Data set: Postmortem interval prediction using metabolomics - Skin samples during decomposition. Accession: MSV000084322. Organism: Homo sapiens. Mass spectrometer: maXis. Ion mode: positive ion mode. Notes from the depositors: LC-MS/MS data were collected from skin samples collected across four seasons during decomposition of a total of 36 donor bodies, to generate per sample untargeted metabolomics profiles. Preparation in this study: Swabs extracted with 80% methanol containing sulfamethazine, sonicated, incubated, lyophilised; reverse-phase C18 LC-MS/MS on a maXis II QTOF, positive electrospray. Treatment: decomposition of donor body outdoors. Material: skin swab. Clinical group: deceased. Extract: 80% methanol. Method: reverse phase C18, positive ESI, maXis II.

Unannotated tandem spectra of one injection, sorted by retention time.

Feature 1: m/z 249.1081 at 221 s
- up to 10%: 244.8150, 205.0810, 187.1804, 165.0899, 99.0429, 97.0629
- over 30%: 249.1065

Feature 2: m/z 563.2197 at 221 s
- up to 10%: 548.2833, 417.1279, 415.2152, 395.2161, 361.1894, 355.2151, 353.1646, 339.0978, 337.2231, 335.2137, 335.1773, 335.1142, 319.1543, 303.0797, 273.1465, 251.1362, 250.1146, 250.0322, 233.0806, 197.1331, 195.0960, 149.0583, 133.1020, 133.0772, 99.0777
- 10 to 30%: 338.1076
- over 30%: 337.1035, 249.1103

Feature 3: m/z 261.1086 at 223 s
- 10 to 30%: 242.2060, 237.0881, 227.1455, 227.0028, 225.1472, 189.1199, 177.0828, 107.0521
- over 30%: 261.1064

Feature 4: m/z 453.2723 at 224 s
- 10 to 30%: 451.2007, 437.2217, 436.2578, 435.2599, 435.2216, 435.1627, 417.2186, 409.2572, 395.2423, 354.2174, 347.2029, 347.1863, 303.1849, 285.1668, 248.1623, 238.0865, 216.1104, 215.1827, 214.0425, 185.1201, 177.1155, 177.0567, 172.0454, 133.0930, 103.0432
- over 30%: 451.2438, 259.1529, 215.1228

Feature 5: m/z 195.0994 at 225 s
- up to 10%: 176.1098, 163.0405, 135.1723, 101.0258, 82.9885
- over 30%: 195.0958

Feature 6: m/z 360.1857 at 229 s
- up to 10%: 360.1888, 358.1736, 342.7640, 339.1696, 325.1634, 323.1855, 305.1210, 301.1990, 301.0830, 299.1000, 285.1148, 285.0947, 282.1714, 281.1648, 259.0482, 245.1504, 241.0848, 215.1301, 213.1091, 201.0965, 184.1058, 164.0420, 161.1340, 157.1000, 83.0878
- 10 to 30%: 164.0798, 105.0371
- over 30%: 163.0763

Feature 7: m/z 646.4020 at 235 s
- up to 10%: 611.3257, 537.3107, 448.2731, 435.2308, 316.1902, 315.0862, 300.2043, 273.1861, 260.1416, 216.0952, 212.1297, 197.1109, 181.1146, 177.1114, 167.0896, 149.1016, 109.0665, 95.0823
- 10 to 30%: 629.3646, 347.1904, 337.1071, 303.1818, 303.1485, 259.1537, 215.0927, 121.0667
- over 30%: 646.4047, 215.1271

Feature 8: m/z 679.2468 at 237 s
- up to 10%: 160.9657
- 10 to 30%: 449.9542, 429.2711, 412.2574, 369.2164, 366.1520, 338.1112, 333.2043, 309.1508, 306.0876, 297.1848, 237.1510, 211.1440, 209.1257, 201.1160, 195.1086, 179.1101, 169.1059, 167.1120, 158.0736, 141.0934, 133.0648, 131.0905, 107.0834, 101.0584, 95.0917
- over 30%: 365.1299, 337.1036

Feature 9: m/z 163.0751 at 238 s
- 10 to 30%: 105.0339
- over 30%: 163.0738

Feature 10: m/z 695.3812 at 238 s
- up to 10%: 692.4059, 337.1072, 318.1594, 295.1924, 293.1584, 235.1531, 229.1272, 219.1352, 207.1359, 167.0687, 161.0943, 129.0738, 119.0655, 117.0549, 91.0520, 79.0550
- 10 to 30%: 427.2544, 349.1957, 309.1732, 265.1414, 237.1542, 201.1291, 193.1059, 175.1174, 167.1094, 123.0839, 107.0782
- over 30%: 695.3837

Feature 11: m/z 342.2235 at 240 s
- up to 10%: 340.2090, 340.0740, 331.2131, 326.2090, 325.1844, 311.2097, 306.2499, 302.0656, 281.2755, 271.0486, 267.0978, 252.0074, 231.0848, 230.9997, 225.1108, 203.1306, 195.1046, 181.1224, 173.1188, 169.0771, 139.1145, 125.0716, 95.0495
- 10 to 30%: 309.2100, 164.0819
- over 30%: 342.2281, 163.0740, 105.0338

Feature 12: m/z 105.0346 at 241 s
- 10 to 30%: 95.0490
- over 30%: 105.0337

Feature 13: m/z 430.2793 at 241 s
- up to 10%: 428.2139, 412.2537, 396.2603, 379.2835, 373.1863, 347.2486, 336.2552, 317.1215, 315.1608, 314.0464, 304.0744, 260.0576, 243.1278, 211.1439, 164.0773, 163.0673, 163.0191, 160.9728, 159.0493, 118.0856, 95.0888
- 10 to 30%: 428.2939, 293.0221, 235.2040, 228.1175, 227.1295, 195.0659
- over 30%: 430.2853

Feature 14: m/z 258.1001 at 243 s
- up to 10%: 255.0372, 254.9960, 241.1569, 239.1821, 231.0339, 216.0100, 190.9812, 184.1667, 164.0512, 161.9541, 157.1053, 79.9731
- 10 to 30%: 240.1171, 239.1245, 216.0302, 198.0099, 197.0061, 196.9842, 181.1607, 179.0045, 163.0215, 160.9899, 101.0590
- over 30%: 258.1030, 215.0221, 164.0808, 163.0735, 105.0333

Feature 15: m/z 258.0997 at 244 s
- up to 10%: 239.1028, 171.1172
- 10 to 30%: 240.1187, 230.1408, 209.0724, 197.0139, 191.0696, 178.9552, 163.0712, 163.0323, 161.0786, 160.9894, 127.0398, 103.0713, 97.1057, 95.0856
- over 30%: 215.0165, 178.9917, 164.0798, 105.0321

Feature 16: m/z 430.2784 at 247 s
- up to 10%: 414.1986, 395.2460, 287.1101, 285.1748, 271.0601, 269.1026, 246.1409, 243.0723, 237.0327, 183.1060, 151.0648, 141.0784, 123.0800
- 10 to 30%: 414.2219, 413.0928, 410.1820, 314.1179, 302.1423, 277.0667, 245.1334, 243.1246, 228.1334, 163.0665, 160.9850, 123.0653
- over 30%: 430.2832, 413.2197, 227.1300

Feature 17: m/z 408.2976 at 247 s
- up to 10%: 281.0710, 277.2145, 277.1765, 257.1699, 245.1167, 185.1085, 181.1031, 115.0624
- 10 to 30%: 389.2357, 388.2352, 370.2487, 364.1306, 291.6817, 285.0688, 282.1814, 258.1796, 257.0453, 239.0966, 235.1382, 227.1200, 215.1445, 215.0242, 209.1425, 189.0922, 182.0495, 171.1589, 123.0443
- over 30%: 170.1549

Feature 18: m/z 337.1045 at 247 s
- 10 to 30%: 262.1177
- over 30%: 321.2023, 321.1783, 311.0605, 311.0303, 309.0345, 303.1604, 301.2094, 247.0813, 200.1253, 179.1011, 126.9898, 123.0833, 121.0629, 95.0525

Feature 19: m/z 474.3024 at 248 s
- up to 10%: 261.1075, 164.0798, 105.0351
- 10 to 30%: 117.0933
- over 30%: 474.3020, 239.1282, 163.0751

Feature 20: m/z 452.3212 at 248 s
- up to 10%: 326.2153
- 10 to 30%: 171.1564
- over 30%: 452.3195, 170.1540

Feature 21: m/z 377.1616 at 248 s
- up to 10%: 289.1261, 278.0794, 277.0615, 257.9271, 249.0926, 225.0795, 220.0399, 206.0858, 206.0513, 198.0146, 196.9670, 181.0879, 179.0026, 149.0431, 136.0676, 95.0878
- 10 to 30%: 313.0639, 301.0360, 296.0913, 215.0175, 214.9885, 197.0161, 191.0544, 149.0591, 105.0326
- over 30%: 313.0972, 295.0885, 258.1009

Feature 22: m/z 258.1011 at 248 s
- up to 10%: 198.0191, 170.1217
- 10 to 30%: 240.1358, 239.1296, 216.0249, 212.2105, 199.0114, 197.0834, 191.0546, 189.0448, 184.0022, 178.9990, 175.1465, 171.0116, 165.0858, 161.9953, 160.9889, 124.1134, 118.0947, 109.1000, 105.0502, 105.0276
- over 30%: 241.1362, 240.2023, 215.0196, 197.0143, 164.0793, 163.0757

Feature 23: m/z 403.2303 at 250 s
- up to 10%: 386.0810, 385.2559, 370.2310, 285.1480, 246.1633, 199.1357, 195.0578, 194.0460, 193.1300, 171.1086, 149.0461, 147.1189, 105.0454
- 10 to 30%: 388.2388, 385.0900, 369.2224, 369.1907, 359.0576, 341.0349, 237.0707, 227.1246, 217.1400, 97.1000
- over 30%: 403.2271, 387.2337, 245.1368, 193.0507, 189.1095

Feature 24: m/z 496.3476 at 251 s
- up to 10%: 493.3216, 493.2100, 493.1758, 480.2830, 447.1999, 415.2224, 371.2263, 370.2361, 359.1337, 323.1652, 306.2190, 303.2344, 303.1353, 265.1570, 261.0398, 260.0865, 245.1430, 205.1104, 193.0615, 193.0410, 178.1307, 171.1304, 133.0892, 107.0719, 87.0396
- over 30%: 261.1086, 259.0889, 170.1548

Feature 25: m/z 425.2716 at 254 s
- 10 to 30%: 423.2507, 423.2047, 423.1639, 408.2617, 390.1299, 389.2252, 387.2102, 378.9901, 330.1209, 305.1660, 263.1203, 261.1236, 243.0430, 238.1534, 237.0414, 227.1633, 219.1370, 211.1330, 199.0915, 197.1133, 188.1382, 183.1004, 180.9816, 179.1047, 171.0759, 170.1491, 141.0872
- over 30%: 143.1064

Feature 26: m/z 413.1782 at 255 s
- up to 10%: 355.1727, 325.1073, 307.0735, 299.1997, 295.1891, 277.2181, 275.1322, 256.0827, 225.1414, 179.0024, 169.0856, 111.0715, 93.0739, 89.0406
- 10 to 30%: 341.2396, 308.1231, 247.1122, 211.1260, 205.1383, 193.0816, 175.1074, 150.0643, 115.0431, 105.0319, 89.0624
- over 30%: 307.1128, 203.0907, 149.0625

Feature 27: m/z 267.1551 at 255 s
- up to 10%: 250.8615, 233.1843, 227.0833, 171.0951, 161.0974
- 10 to 30%: 265.1917, 265.1617, 262.9807, 251.2008, 250.1615, 249.1545, 246.0647, 233.1531, 231.1520, 209.1220, 173.0655, 163.0988, 158.0089, 153.1309, 145.0723, 99.0856, 95.0778
- over 30%: 267.1523

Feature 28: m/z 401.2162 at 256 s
- up to 10%: 399.3065, 399.2457, 399.2058, 399.0558, 383.2389, 364.2284, 349.2035, 346.2088, 339.1830, 310.1790, 290.1870, 287.1046, 273.0521, 272.1531, 263.0347, 254.1267, 233.1180, 223.1826, 189.1229, 165.0958, 163.0264, 157.0712, 127.1131, 116.1084, 109.0560
- 10 to 30%: 198.1551, 163.0783
- over 30%: 401.2159

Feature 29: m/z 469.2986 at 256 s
- up to 10%: 467.2538, 452.2865, 451.3041, 363.1539, 321.1906, 307.1440, 299.1768, 283.1649, 261.0629, 234.0884, 216.0867, 211.1338, 208.1143, 194.1257, 173.1220, 165.0417, 144.1051, 143.0540
- 10 to 30%: 469.3019, 467.2977, 262.1186, 259.0605, 170.1523, 133.0730
- over 30%: 261.1062, 259.0941, 233.0773, 143.1081

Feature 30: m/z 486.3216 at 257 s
- over 30%: 484.2617, 484.2200, 483.2364, 471.2581, 470.2984, 469.2961, 299.0543, 295.1531, 261.1059, 259.0969, 259.0531, 241.1537, 236.1573, 227.0858, 223.0280, 209.1183, 185.1207, 181.0483, 173.0962, 171.0439, 161.1250, 157.1007, 155.1063, 144.1117, 143.1077, 126.0465, 105.0283, 92.0585

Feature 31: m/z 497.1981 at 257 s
- up to 10%: 495.2261, 477.3147, 361.2766, 349.2035, 325.1398, 319.1783, 317.1539, 317.1273, 299.0945, 262.1120, 261.0617, 257.1608, 257.0832, 225.0341, 213.1086, 205.1509, 200.0417, 175.1108, 170.1557, 150.0662, 131.0579, 118.0794
- 10 to 30%: 437.1701, 377.1543, 260.0959
- over 30%: 497.2024, 261.1087, 259.0954

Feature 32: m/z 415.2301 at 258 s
- over 30%: 413.2780, 413.2059, 413.0582, 400.2077, 398.2378, 397.2308, 379.2407, 339.1956, 284.1893, 277.0424, 261.1093, 227.1316, 227.1078, 227.0331, 198.1021, 191.1086, 189.1025, 183.1023, 176.1158, 169.0819, 167.1080, 166.9494, 131.0920, 127.0847, 127.0336, 125.1015, 121.1050, 111.0776

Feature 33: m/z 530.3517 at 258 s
- up to 10%: 527.3196, 506.2517, 495.3117, 383.0202, 376.1804, 375.1731, 366.0679, 266.1515, 261.1075, 259.0990, 221.1464, 211.0998, 196.0774, 189.1254, 187.0653, 177.1081, 161.0902, 144.1349, 139.1102, 99.0802, 99.0483
- 10 to 30%: 514.3439, 144.1130, 133.0848, 87.0464
- over 30%: 530.3478, 513.3236, 143.1067

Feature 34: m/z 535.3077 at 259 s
- up to 10%: 533.3096, 533.2634, 532.2725, 517.2980, 497.3156, 491.2109, 489.0502, 473.1171, 417.2003, 383.1800, 355.1747, 333.1548, 305.1325, 297.1109, 289.1379, 285.1012, 272.1957, 265.1151, 261.0939, 211.1347, 207.1328, 175.1141, 163.1054, 160.1101, 149.1005, 143.1033, 131.0932
- over 30%: 535.3019

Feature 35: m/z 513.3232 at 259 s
- 10 to 30%: 511.2454, 375.0920, 338.0695, 337.2054, 326.2565, 275.1757, 271.1711, 271.0868, 267.1412, 262.0883, 249.1154, 243.1336, 223.1249, 219.0584, 191.0324, 175.0671, 159.1250, 144.0888, 141.0645, 136.1222, 127.1068, 125.0969
- over 30%: 513.3218, 261.0777, 233.0797, 177.1161, 143.1065, 143.0693

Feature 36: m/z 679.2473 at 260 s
- up to 10%: 597.9597, 385.1942, 367.2004, 366.0517, 307.1960, 301.0979, 291.1781, 288.1935, 282.0139, 265.1628, 249.1432, 191.0870, 183.1046, 183.0675, 149.0566, 143.0695, 137.0829, 131.0922, 93.0728, 79.0592
- 10 to 30%: 471.1973, 366.1318, 338.0976, 338.0762, 337.0653, 151.0748
- over 30%: 365.1352, 337.1042

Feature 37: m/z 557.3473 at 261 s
- up to 10%: 555.3569, 554.3126, 487.3205, 405.1862, 375.1918, 341.2058, 310.1929, 293.1941, 283.1416, 277.1986, 273.0647, 233.0711, 229.1087, 211.0816, 205.1247, 175.1125, 175.0899, 101.0003
- 10 to 30%: 398.1410, 397.1863, 337.2388, 337.1058, 261.1055, 213.1543, 211.1318, 89.0667
- over 30%: 557.3509, 143.1054

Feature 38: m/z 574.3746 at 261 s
- up to 10%: 557.3456, 557.2887, 537.3196, 517.2980, 393.2416, 366.1406, 341.1927, 339.1144, 337.0217, 335.1805, 335.1453, 277.1313, 262.1043, 242.1154, 234.8982, 233.0681, 225.1763, 209.1100, 183.1040, 171.0994, 99.0656, 91.0596
- 10 to 30%: 574.3736, 338.1171, 338.0931
- over 30%: 365.1282, 337.1043, 261.1061

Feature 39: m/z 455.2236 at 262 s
- over 30%: 453.2990, 453.2622, 437.1881, 425.2592, 420.2098, 416.0673, 414.2818, 401.0940, 399.2714, 346.1912, 309.1671, 301.1318, 294.9603, 293.1632, 292.1609, 281.1713, 264.1839, 261.1115, 241.0668, 233.0794, 227.1232, 225.1152, 217.1346, 213.1024, 185.1103, 178.1367, 167.0488, 162.0918

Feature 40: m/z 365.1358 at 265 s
- 10 to 30%: 363.3071, 363.2198, 363.1877, 362.2686, 360.9701, 350.9658, 349.2104, 349.1857, 345.2123, 331.0811, 325.1734, 315.1008, 296.0999, 285.1844, 275.2028, 252.1845, 221.0876, 215.1401, 197.0664, 179.1186, 175.1058, 169.0820, 163.0696, 153.0021, 98.9811
- over 30%: 313.1108, 243.1039, 109.0690

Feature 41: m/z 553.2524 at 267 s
- up to 10%: 550.2835, 519.2657, 515.2386, 360.2840, 345.1723, 340.1697, 312.2110, 299.1858, 291.1625, 277.2119, 277.1714, 270.9179, 262.1057, 239.1535, 207.1158, 201.1104, 193.0921, 181.0928, 165.0665, 163.1470, 163.0790, 159.0992, 150.0626, 105.0356, 98.9829
- 10 to 30%: 317.1896, 315.1169
- over 30%: 149.0602

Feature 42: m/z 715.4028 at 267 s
- 10 to 30%: 713.3920, 713.2735, 712.4022, 711.3764, 625.3086, 525.2693, 521.2971, 486.7338, 478.2679, 477.1937, 457.2649, 291.1969, 243.1352, 239.0994, 229.1237, 211.1318, 211.1006, 201.1337, 197.1185, 178.0871, 162.0850, 157.0798, 125.0528, 95.0500, 91.0483
- over 30%: 477.2637, 239.1448, 98.9857

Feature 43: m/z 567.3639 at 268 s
- up to 10%: 513.2739, 361.1553, 309.1415, 295.1921, 247.0647, 233.0775
- 10 to 30%: 565.3000, 337.1003, 329.1877, 313.2098, 312.2343, 294.2108, 293.1703, 275.2010, 267.1370, 261.1076, 251.1216, 229.1327, 211.1227, 195.1445, 189.0935, 155.1152, 139.1129
- over 30%: 565.3663, 311.2193, 293.2084, 173.1197, 157.1218

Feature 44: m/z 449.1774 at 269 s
- up to 10%: 431.3003, 342.1142, 334.1065, 333.0924, 325.1480, 325.0747, 307.1109, 277.1382, 275.0876, 260.1562, 259.1614, 257.1661, 247.0827, 245.1337, 239.1262, 238.0830, 215.1067, 210.1206, 191.1092, 132.1073, 105.0380, 101.0593, 91.0598, 83.0485
- 10 to 30%: 447.2464, 249.1263, 211.0905
- over 30%: 449.1808

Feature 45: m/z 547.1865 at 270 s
- up to 10%: 545.3361, 545.2734, 511.3000, 457.1799, 375.1940, 333.1149, 311.1318, 297.1567, 277.1313, 266.9999, 265.1692, 255.0576, 237.1505, 223.0985, 204.1139, 203.0873, 171.1335, 153.0703, 125.1009, 123.0837, 107.0447
- 10 to 30%: 338.0802, 337.0497, 233.0862, 233.0554, 197.1185
- over 30%: 338.1079, 337.1043

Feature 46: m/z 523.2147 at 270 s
- up to 10%: 521.3718, 521.3193, 520.3660, 520.2375, 507.4670, 506.3168, 471.3562, 367.1056, 316.0969, 303.2557, 283.0744, 271.1497, 267.1318, 263.1960, 261.1014, 215.0070, 199.1178, 195.1014, 172.1482, 167.0926, 123.0784, 113.0503
- 10 to 30%: 463.1971, 403.1275, 283.1612, 269.2073, 227.1583
- over 30%: 523.2139

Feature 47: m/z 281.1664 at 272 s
- up to 10%: 279.2358, 265.2459, 253.0013, 247.1152, 245.2295, 221.9879, 221.8770, 215.0009
- 10 to 30%: 279.1849, 267.1918, 263.2372, 263.1870, 247.2394, 235.1783, 227.1857, 225.0788, 221.1557, 194.1382, 185.1563, 177.1535, 165.1528, 159.1197, 158.0937, 113.1059, 111.0771, 98.9722
- over 30%: 98.9864

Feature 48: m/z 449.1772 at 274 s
- up to 10%: 431.2837, 412.2250, 347.0532, 344.1768, 318.1927, 312.1848, 298.0282, 273.1656, 263.1255, 251.1678, 247.0820, 245.1376, 241.1556, 241.1227, 227.1285, 221.1255, 212.1172, 203.1370, 175.0947, 165.0993, 149.0676, 141.0909, 121.0947
- 10 to 30%: 447.2633, 429.2558, 249.1155, 229.0741
- over 30%: 449.1784

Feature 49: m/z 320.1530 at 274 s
- 10 to 30%: 304.1959, 292.1115, 269.0502, 179.0074
- over 30%: 320.1498, 291.1786, 284.0371, 283.1843, 268.0785, 261.0986, 252.1236, 227.0761, 197.1122, 174.1155, 170.1494, 165.0878, 151.1104, 100.0491

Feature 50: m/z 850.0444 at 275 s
- up to 10%: 675.9434, 613.3000, 513.3020, 498.3196, 393.2188, 391.2385, 317.1560, 305.1848, 287.1471, 278.0899, 265.1359, 236.9567, 215.1406, 213.1210, 177.0813, 172.0958, 169.0857, 125.0618, 81.0366
- 10 to 30%: 808.9945, 675.9808, 543.9739, 297.1617, 253.1204, 239.1276, 221.1128, 131.0912
- over 30%: 808.0094

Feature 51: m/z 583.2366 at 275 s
- 10 to 30%: 581.3475, 567.3123, 550.2245, 463.2121, 463.1790, 403.1779, 395.1851, 356.2232, 345.1442, 343.2310, 337.0852, 323.0990, 267.1480, 242.1899, 227.1197, 225.0417, 209.1551, 201.1047, 197.1234, 197.0798, 187.1573, 182.1089, 173.1371, 170.1517
- over 30%: 583.2414, 375.1440, 257.1799, 163.0797
